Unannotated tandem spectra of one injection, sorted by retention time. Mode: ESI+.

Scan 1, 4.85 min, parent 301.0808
dominant (above 70% of base peak): 124.0383
major (30-70%): 106.0285
minor (10-30%): 120.0839, 180.1003, 240.0063
trace (below 10%): 109.0927, 110.0728, 113.0837, 120.1449, 124.0655, 125.0398, 142.9512, 147.9953, 149.0393, 150.0895, 150.1065, 151.1018, 167.0363, 167.0721, 169.0744, 172.0931, 172.1118, 189.0775, 195.0135, 198.0061, 199.0844, 206.1121, 210.0978, 218.9920, 249.8032, 251.0740, 256.1012, 256.9250, 275.1726, 281.1865, 283.1063

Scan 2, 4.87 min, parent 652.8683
dominant (above 70% of base peak): 133.0856, 349.1808
major (30-70%): 155.0688, 177.1113, 217.1049, 243.1199, 261.1290, 305.1580, 393.2092, 437.2369, 481.2564, 486.7426, 607.1116, 630.3234
minor (10-30%): 120.0817, 131.0671, 135.0867, 137.0582, 180.1102, 195.1236, 199.0941, 239.1502, 283.1766, 303.1048, 306.1606, 331.1750, 375.1980, 394.2086, 482.2685, 511.3228, 555.7762, 566.2862, 578.4586, 591.3274, 608.3219, 630.8202

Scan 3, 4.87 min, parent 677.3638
dominant (above 70% of base peak): 677.3618
major (30-70%): 133.0843
minor (10-30%): 393.2141, 437.2324, 482.2681, 674.3548, 674.8567, 675.3551
trace (below 10%): 111.0416, 114.0772, 120.0788, 137.0566, 149.1170, 169.1365, 177.1112, 214.1015, 217.1035, 221.1446, 243.1220, 249.1251, 263.1371, 287.1487, 305.1604, 329.1841, 349.1959, 374.2280, 419.2354, 429.1754, 438.2410, 460.2186, 478.2243, 481.2593, 525.2836, 526.2903, 557.2533, 603.5611

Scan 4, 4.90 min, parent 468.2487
dominant (above 70% of base peak): 344.1714
major (30-70%): 285.1580
minor (10-30%): 343.1632, 345.1789, 468.2458
trace (below 10%): 110.0730, 123.0932, 152.0391, 159.1121, 180.1003, 180.1228, 189.0487, 211.1223, 221.0914, 221.8694, 225.1345, 248.1097, 258.2267, 269.1299, 271.1386, 279.1404, 282.1273, 284.1491, 286.0962, 286.1637, 302.0625, 309.1721, 327.1461, 333.3809, 339.1729, 343.2067, 344.2633, 346.1121, 346.1782, 383.1065, 414.7300

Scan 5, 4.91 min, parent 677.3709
dominant (above 70% of base peak): 677.3646
major (30-70%): 133.0852
minor (10-30%): 155.0704, 199.1002, 674.3545, 674.8618, 675.3585, 675.8564
trace (below 10%): 134.0906, 135.0775, 137.0579, 144.0770, 175.0930, 176.1065, 177.1118, 183.0773, 217.1032, 239.1473, 240.1335, 269.1440, 283.1685, 302.1540, 305.1544, 327.1712, 332.1885, 349.1821, 394.2058, 438.2317, 447.5316, 463.8460, 481.2567, 502.2302, 512.2293, 525.2827, 614.3966, 655.4316

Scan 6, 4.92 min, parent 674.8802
dominant (above 70% of base peak): 133.0853, 177.1117
major (30-70%): 134.0859, 137.0567, 155.0702, 217.1024, 221.1371, 243.1182, 261.1262, 305.1549, 327.2018, 331.1774, 349.1841, 375.1985, 393.2080, 437.2312, 481.2588
minor (10-30%): 111.0420, 125.0565, 129.1015, 177.1578, 196.0901, 201.1108, 239.1467, 289.1247, 328.2003, 355.1977, 394.2091, 461.2339, 521.2635, 525.2825, 569.2951, 609.3071, 652.3497, 653.3455, 654.3378

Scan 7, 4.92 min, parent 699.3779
dominant (above 70% of base peak): 699.3784
minor (10-30%): 133.0858, 177.1118, 261.1301, 696.3705
trace (below 10%): 116.1244, 120.0785, 131.0671, 137.0586, 156.0777, 180.0961, 201.1287, 215.0798, 217.1008, 227.2008, 250.1615, 287.1493, 305.1594, 349.1778, 350.1881, 365.1367, 386.1563, 393.2094, 394.2023, 437.2362, 445.2050, 450.1382, 453.2113, 481.2666, 505.1342, 600.3763, 624.2800, 655.3370, 680.3085, 696.8660, 697.3773

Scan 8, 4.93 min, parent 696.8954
dominant (above 70% of base peak): 133.0841, 177.1135, 437.2344
major (30-70%): 136.0750, 137.0585, 217.1058, 245.1126, 349.1884, 393.2049, 481.2592, 663.3153
minor (10-30%): 95.0477, 131.0749, 153.0825, 162.0945, 183.1488, 226.1165, 277.0899, 301.1737, 307.1238, 321.1196, 327.1950, 350.1992, 359.0894, 378.9858, 415.2482, 438.2367, 438.2658, 455.7986, 458.0676, 461.2638, 540.1887, 610.2255, 611.3154, 633.3328, 674.8394

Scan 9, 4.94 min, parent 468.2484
dominant (above 70% of base peak): 344.1721
minor (10-30%): 343.1649, 345.1753, 468.2440
trace (below 10%): 110.0716, 121.0871, 133.0845, 139.0531, 141.0725, 144.9306, 156.0774, 166.0562, 167.0736, 182.0325, 185.0648, 185.1010, 191.1230, 195.0413, 195.0996, 207.0492, 212.0616, 234.1260, 240.1067, 241.1180, 274.9221, 276.1231, 285.1602, 286.1591, 313.1763, 321.1161, 327.1819, 337.1806, 347.1779, 369.1443, 383.2502, 466.2850

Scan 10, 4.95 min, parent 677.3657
dominant (above 70% of base peak): 677.3632
minor (10-30%): 437.2343, 674.3550, 675.3576
trace (below 10%): 133.0856, 134.0859, 145.0239, 155.0736, 157.0833, 173.0747, 175.0954, 177.1109, 217.1052, 244.1294, 261.1308, 277.0944, 283.1699, 287.1497, 305.1561, 331.1778, 349.1832, 350.1862, 375.2000, 393.2087, 394.2112, 438.2364, 463.2590, 465.2254, 473.2435, 481.2644, 525.2844, 569.3115, 652.3568, 653.3319, 674.8566, 675.8627

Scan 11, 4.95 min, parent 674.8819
dominant (above 70% of base peak): 133.0850, 177.1117
major (30-70%): 134.0892, 155.0696, 349.1824, 393.2081, 437.2390, 525.2855, 591.3069
minor (10-30%): 89.0620, 137.0644, 144.0802, 180.1038, 199.0961, 221.1357, 233.0709, 261.1299, 305.1531, 306.1567, 327.2009, 350.1830, 375.2046, 394.2128, 409.1711, 433.2117, 438.2377, 459.2211, 465.2557, 481.2675, 482.2597, 569.3074, 608.2776, 613.3303, 635.3273, 652.3357, 653.3351

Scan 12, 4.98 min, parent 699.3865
dominant (above 70% of base peak): 699.3764
minor (10-30%): 133.0847, 437.2324, 696.3672, 696.8704, 697.3699
trace (below 10%): 102.0537, 109.0658, 113.0571, 131.0727, 134.0894, 137.0622, 155.0668, 167.0824, 177.1103, 195.1190, 201.1075, 213.1294, 221.1417, 239.1455, 243.1200, 261.1282, 276.0504, 283.1760, 305.1537, 331.1745, 349.1824, 350.1787, 393.2045, 419.2260, 481.2575, 525.2864, 638.3488, 652.3436, 668.7086, 697.8640

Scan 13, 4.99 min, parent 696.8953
dominant (above 70% of base peak): 133.0843
major (30-70%): 166.0921, 177.1125, 199.0940, 217.1015, 261.1291, 287.1486, 349.1821, 393.2101, 437.2285, 481.2608, 526.2888
minor (10-30%): 111.0423, 129.1049, 137.0602, 173.0781, 187.0781, 213.1215, 239.1436, 283.1699, 305.1541, 331.1669, 371.1683, 375.2002, 376.1965, 389.1722, 435.2220, 463.2484, 482.2659, 507.2696, 525.2826, 547.2739, 569.3161, 674.3548, 674.8666, 693.8271

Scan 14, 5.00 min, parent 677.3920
dominant (above 70% of base peak): 133.0848
major (30-70%): 177.1109, 199.0988
minor (10-30%): 111.0454, 131.0693, 137.0574, 155.0674, 175.0994, 210.0921, 243.1191, 269.1303, 287.1478, 331.1713, 481.2639, 674.3676, 674.8643, 675.3555
trace (below 10%): 126.0683, 129.1042, 134.0894, 151.0941, 195.1220, 222.1289, 245.1190, 255.1503, 283.1741, 327.2009, 332.1753, 371.2285, 375.1960, 394.2146, 419.2251, 438.1451, 463.2523, 525.2847, 637.3799

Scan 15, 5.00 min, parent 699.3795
dominant (above 70% of base peak): 699.3737
minor (10-30%): 177.1111, 696.3685, 697.3669
trace (below 10%): 133.0857, 178.1151, 213.1212, 217.1027, 229.1486, 243.1216, 261.1338, 283.1743, 287.1440, 287.1811, 303.1446, 305.1557, 309.1953, 322.1426, 345.1034, 349.1799, 375.1968, 393.2094, 437.2353, 459.2197, 463.2465, 481.2609, 524.6315, 524.9321, 525.2899, 565.2868, 569.3201, 613.3386, 635.3167, 637.3347, 696.8680, 697.8784

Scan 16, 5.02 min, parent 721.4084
dominant (above 70% of base peak): 133.0859, 718.3823
major (30-70%): 177.1110, 718.8806, 719.3872, 719.8571
minor (10-30%): 103.0743, 106.0286, 111.0420, 113.0583, 137.0599, 139.0380, 159.1120, 166.0888, 180.1058, 199.0958, 221.1375, 261.1288, 287.1451, 292.1813, 305.1575, 335.1688, 349.1857, 437.2341, 440.6701, 472.2507, 481.2672, 482.2634, 503.2863, 565.2679, 591.2947, 599.1304, 692.8605, 696.8570, 697.3655, 719.8915

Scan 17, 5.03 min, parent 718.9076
dominant (above 70% of base peak): 133.0856
major (30-70%): 177.1105, 437.2359
minor (10-30%): 106.0274, 111.0436, 113.0581, 117.0903, 129.1004, 131.0691, 134.0859, 137.0587, 155.0699, 181.0817, 199.0936, 217.1085, 221.1402, 239.1449, 243.1180, 244.1275, 261.1311, 287.1467, 299.1449, 303.1412, 305.1598, 331.1776, 349.1832, 389.1729, 393.2093, 415.1936, 475.2079, 479.2549, 481.2619, 525.2874, 569.3160, 653.3287, 696.3705

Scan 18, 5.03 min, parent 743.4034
dominant (above 70% of base peak): 743.4044
major (30-70%): 133.0847, 740.3931
minor (10-30%): 177.1125, 221.1372, 225.1084, 393.2106, 569.3128, 740.9001, 741.3891
trace (below 10%): 89.8742, 98.9551, 99.0421, 134.0905, 174.8347, 180.1014, 183.1068, 208.0859, 240.1081, 261.1313, 305.1067, 305.1560, 357.2123, 373.0423, 376.2048, 393.2770, 411.2156, 481.2593, 561.7857, 573.2497, 613.3770, 635.2641, 642.9777, 687.9877, 713.9208, 740.5067

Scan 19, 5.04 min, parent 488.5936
dominant (above 70% of base peak): 129.1016, 156.0734, 159.0910, 189.0442, 233.0677, 437.2343, 481.2655
major (30-70%): 131.0671, 133.0885, 136.0843, 144.9617, 145.0598, 155.0835, 158.1232, 159.0519, 183.0773, 193.0685, 199.0993, 207.0531, 217.1428, 221.0530, 227.1189, 233.1061, 251.0837, 277.0936, 285.1282, 305.1581, 313.2115, 321.1276, 330.8885, 393.2091, 407.1666, 413.3022, 419.2245, 482.1880, 488.5916

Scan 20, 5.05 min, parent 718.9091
dominant (above 70% of base peak): 133.0870
major (30-70%): 177.1129, 305.1551, 349.1826, 393.2094, 437.2351, 481.2610, 525.2879
minor (10-30%): 89.0593, 99.0432, 111.0452, 134.0866, 137.0571, 144.0766, 159.0928, 173.0818, 175.0934, 180.1026, 181.1058, 199.0998, 205.0902, 217.1063, 243.1256, 261.1270, 276.1260, 277.0894, 286.1412, 350.1886, 373.1778, 394.2073, 397.1891, 438.2402, 526.2897, 569.3217, 613.3361, 697.3585

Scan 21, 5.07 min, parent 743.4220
dominant (above 70% of base peak): 133.0871, 740.3981
major (30-70%): 155.0677, 177.1115, 740.8940, 741.3985, 741.8956
minor (10-30%): 124.0788, 137.0588, 166.0905, 191.1578, 217.1081, 219.1215, 221.1332, 261.1256, 305.1588, 345.1501, 349.1836, 375.1953, 393.2095, 415.2563, 417.2174, 437.2370, 438.2397, 449.2404, 477.4117, 481.2586, 482.2600, 519.6581, 525.2906, 563.2802, 566.1805, 569.3104, 593.3059, 613.3278, 718.8747

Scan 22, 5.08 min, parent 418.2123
dominant (above 70% of base peak): 294.1358
minor (10-30%): 235.1206, 295.1382
trace (below 10%): 107.0724, 110.0694, 120.0794, 149.0223, 221.1108, 247.1205, 249.1370, 250.1412, 279.1108, 296.1391, 418.2118

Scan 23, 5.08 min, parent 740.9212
dominant (above 70% of base peak): 133.0871
major (30-70%): 137.0565, 177.1101, 217.1045, 261.1288, 305.1599, 349.1801, 393.2070, 437.2415, 481.2623, 525.2849
minor (10-30%): 109.0546, 111.0444, 120.0814, 131.0717, 155.0681, 173.0755, 175.0986, 185.1619, 262.1376, 287.1466, 309.1615, 327.2017, 331.1714, 394.2103, 459.7495, 482.2652, 507.2861, 549.2815, 569.3179, 609.2830, 610.3093, 613.3363, 620.2933, 679.3341

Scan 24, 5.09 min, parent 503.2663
dominant (above 70% of base peak): 124.0721, 233.0682, 437.2329, 481.2584, 482.2675, 501.2626
major (30-70%): 151.1030, 159.0865, 180.0453, 184.0047, 189.0447, 199.0968, 203.1011, 205.0149, 218.1046, 249.0481, 251.0753, 254.1099, 255.1566, 258.1149, 268.0900, 287.1541, 303.9758, 305.1552, 321.1232, 335.1652, 370.6696, 371.1787, 387.1983, 393.2028, 405.2174, 425.1360, 479.2505, 501.1989, 501.5944

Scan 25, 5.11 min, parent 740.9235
dominant (above 70% of base peak): 133.0840, 481.2625
major (30-70%): 137.0609, 177.1104, 239.1468, 261.1280, 349.1816, 437.2374, 463.2488, 525.2841
minor (10-30%): 95.0517, 111.0443, 120.0780, 134.0899, 139.0755, 155.0667, 166.0881, 221.1390, 229.1495, 231.1155, 243.1203, 287.1462, 303.1378, 305.1571, 331.1688, 393.2063, 394.2141, 413.0919, 438.2394, 508.2753, 551.9495, 569.3104, 570.7112, 600.2546, 697.3661, 739.2416

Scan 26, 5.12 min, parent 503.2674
dominant (above 70% of base peak): 133.0879, 233.0662, 251.0790, 501.2552
major (30-70%): 110.0774, 112.0629, 145.0168, 152.0293, 152.0709, 164.0338, 166.0844, 171.0652, 180.1002, 181.0978, 204.0796, 211.1017, 215.1177, 260.1051, 261.1321, 277.0995, 302.2283, 305.1513, 337.2098, 349.1865, 350.1248, 363.1651, 381.1675, 385.1128, 417.2150, 424.6576, 435.2127, 437.2349, 444.1068, 448.2256, 481.2579, 482.2574

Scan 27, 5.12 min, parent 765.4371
dominant (above 70% of base peak): 133.0853, 177.1115, 762.4085, 762.9075
major (30-70%): 136.0773, 175.0941, 189.1240, 220.0699, 221.1403, 243.1202, 279.1337, 305.1532, 349.1826, 393.2113, 437.2346, 482.2565, 525.2875, 763.4156, 763.9161
minor (10-30%): 111.0435, 155.0705, 158.9867, 166.1126, 225.1110, 233.1689, 299.0919, 321.1218, 348.1823, 351.1894, 412.1850, 438.2375, 463.2690, 547.3965, 569.3077, 740.1336, 762.3159

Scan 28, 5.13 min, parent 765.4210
dominant (above 70% of base peak): 765.4172
major (30-70%): 133.0851
minor (10-30%): 305.1546, 393.2053, 762.4114, 762.9130, 763.4055
trace (below 10%): 113.0583, 135.0705, 137.0599, 177.1116, 191.0396, 198.0985, 205.1117, 217.0998, 221.1340, 221.1564, 261.1332, 304.1772, 305.8503, 324.1655, 349.1811, 350.1893, 368.1406, 389.4195, 395.2368, 437.2298, 481.2600, 523.2759, 525.2838, 526.2917, 569.3062, 570.3116, 614.3381, 711.2731, 763.9165

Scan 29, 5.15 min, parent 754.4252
dominant (above 70% of base peak): 133.0852
major (30-70%): 221.1411, 305.1559, 349.1801, 419.2281, 481.2570, 525.2822, 569.3096
minor (10-30%): 120.0819, 129.1021, 155.0674, 165.8847, 166.0890, 177.1124, 216.1042, 239.1506, 243.1144, 261.0742, 276.1340, 283.1106, 283.2134, 296.1463, 352.9611, 371.2204, 375.2089, 393.2078, 403.2055, 423.3970, 437.2317, 517.9242, 537.6185, 590.9794, 615.2098, 628.1949, 657.3582, 661.2917

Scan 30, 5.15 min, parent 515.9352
dominant (above 70% of base peak): 133.0845, 393.2048, 437.2336, 515.9341
major (30-70%): 113.0626, 134.0859, 177.1113, 180.1019, 201.1219, 207.0550, 223.0820, 233.0682, 238.1027, 251.0788, 261.1319, 265.0072, 277.0947, 282.1318, 293.0689, 349.1811, 375.2416, 390.1691, 394.2131, 402.1405, 423.1925, 473.3250, 481.2596, 482.2629, 488.2084, 489.7512, 492.2683, 501.2507

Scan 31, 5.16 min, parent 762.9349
dominant (above 70% of base peak): 133.0859, 177.1128
major (30-70%): 111.0437, 131.0725, 155.0734, 175.0988, 178.1116, 261.1343, 287.1490, 393.2088, 437.2341, 481.2584, 525.2835, 569.3107
minor (10-30%): 112.0473, 132.1046, 137.0591, 143.1210, 144.0739, 166.0874, 208.1107, 217.1102, 223.1208, 239.1460, 288.1581, 305.1562, 343.1526, 350.1920, 415.2653, 419.2217, 516.5859, 563.2526, 613.3381, 658.3557, 674.2664, 757.4354

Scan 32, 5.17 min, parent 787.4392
dominant (above 70% of base peak): 787.4288
minor (10-30%): 133.0859, 177.1125, 375.1939, 437.2292, 481.2589, 525.2844, 784.4150, 784.9229, 785.4307
trace (below 10%): 113.0562, 124.0788, 131.0678, 132.0772, 144.0728, 166.0935, 178.1186, 210.1065, 221.1428, 287.1474, 305.1625, 372.1559, 393.2086, 463.2564, 470.2292, 497.2374, 509.2975, 569.3058, 579.6064, 609.1751, 617.3265, 635.3101, 648.8782, 655.9862, 740.3769, 785.9160

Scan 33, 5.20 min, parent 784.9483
dominant (above 70% of base peak): 133.0864, 177.1129
major (30-70%): 111.0435, 136.0727, 157.0826, 166.0895, 229.1490, 261.1278, 305.1517, 349.1789, 437.2353
minor (10-30%): 96.8859, 100.0536, 124.0500, 130.0746, 131.0784, 155.0747, 199.0676, 201.1182, 210.1151, 221.1370, 231.1246, 243.1211, 331.1721, 393.2141, 419.2492, 445.1795, 452.1944, 459.0295, 481.2578, 525.2835, 539.0112, 556.2589, 558.3094, 569.3127, 613.3356

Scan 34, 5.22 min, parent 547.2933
dominant (above 70% of base peak): 481.2581
major (30-70%): 129.1007, 349.1781, 393.2059, 437.2355, 525.2885, 545.2877, 545.6105
minor (10-30%): 99.0412, 163.0271, 180.1042, 201.1258, 232.1258, 233.0697, 261.1278, 261.1563, 266.0175, 277.0980, 281.1218, 305.1619, 360.0956, 432.2443, 438.2286, 473.1863, 480.2430, 482.2623, 537.2842

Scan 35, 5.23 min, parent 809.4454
dominant (above 70% of base peak): 809.4449
minor (10-30%): 120.0802, 133.0859, 177.1111, 349.1890, 806.4328, 806.9313
trace (below 10%): 51.9111, 97.0307, 133.0521, 144.0775, 159.0937, 163.0322, 167.0875, 197.1260, 200.1769, 210.1151, 221.1248, 225.1113, 305.1604, 332.1660, 336.1921, 337.2316, 375.2042, 419.2229, 437.2325, 463.2523, 473.2598, 475.1601, 481.2502, 525.2921, 526.2946, 613.3224, 657.3589, 807.4360, 807.9218

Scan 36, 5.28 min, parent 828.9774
dominant (above 70% of base peak): 129.1029
major (30-70%): 133.0865, 136.0820, 177.1102, 187.1441, 213.0876, 215.1393, 221.1352, 244.1265, 349.1823, 353.2128, 393.2301, 419.2303, 481.2588, 491.0717, 525.2852
minor (10-30%): 106.0492, 176.1012, 190.1258, 193.0919, 203.0997, 213.1236, 246.1255, 375.0914, 437.2345, 438.2392, 446.6868, 457.4085, 460.0736, 530.7824, 537.5494, 570.3172, 592.6187, 592.8848, 613.3303, 724.1974

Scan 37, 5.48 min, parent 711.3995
dominant (above 70% of base peak): 227.1738
major (30-70%): 129.1019, 199.1801, 228.1776, 326.2425
minor (10-30%): 136.0745, 171.1479, 185.1649, 199.1423, 200.1842, 213.1589, 215.1386, 226.1185, 256.1451, 284.1415, 312.2258, 362.2057, 376.2183, 417.7188, 425.3048, 551.2932, 687.3438
trace (below 10%): 167.0876, 187.1442, 244.1239, 263.1326, 272.1696, 322.1860, 387.2118, 391.2404, 419.1214, 426.3130, 450.2479, 499.2353, 560.3771, 688.3468

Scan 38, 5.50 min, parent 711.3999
dominant (above 70% of base peak): 199.1803, 227.1743
major (30-70%): 129.1008, 171.1444, 326.2436
minor (10-30%): 106.0261, 106.0527, 107.0323, 110.0699, 124.0361, 125.0697, 130.1041, 136.0747, 200.1832, 208.1040, 212.0998, 213.1583, 217.0760, 231.0673, 256.1402, 263.1398, 268.1315, 272.1689, 281.2208, 312.2283, 326.3055, 327.1661, 327.2502, 385.1879, 397.3169, 417.7177, 474.2276, 499.2476, 551.2877, 585.1491, 687.3497

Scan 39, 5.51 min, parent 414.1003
dominant (above 70% of base peak): 106.0289, 124.0390
major (30-70%): 140.0344
minor (10-30%): 107.0314, 245.0554
trace (below 10%): 50.9461, 105.0208, 122.0224, 124.0792, 125.0428, 141.1012, 165.0844, 183.0544, 183.1115, 199.0502, 200.0984, 201.0656, 202.0827, 215.1557, 225.1532, 229.0607, 239.1868, 246.0571, 254.0753, 264.8940, 273.1141, 273.1520, 286.0609, 290.0984, 306.0813, 306.1425, 332.2206, 354.1086, 375.2418, 412.2702, 412.3202

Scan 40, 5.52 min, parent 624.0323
dominant (above 70% of base peak): 622.0292
minor (10-30%): 540.0051
trace (below 10%): 331.9516, 393.9692, 413.9749, 415.9722, 455.9894, 475.9932, 477.9871, 541.0043, 558.0159, 624.0319

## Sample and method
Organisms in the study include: Homo sapiens, Rattus norvegicus
Instrument: maXis
Preparation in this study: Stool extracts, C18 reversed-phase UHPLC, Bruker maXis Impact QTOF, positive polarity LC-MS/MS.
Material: stool
Method: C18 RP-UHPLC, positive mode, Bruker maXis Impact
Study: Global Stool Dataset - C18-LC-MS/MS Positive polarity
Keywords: Stool
Repository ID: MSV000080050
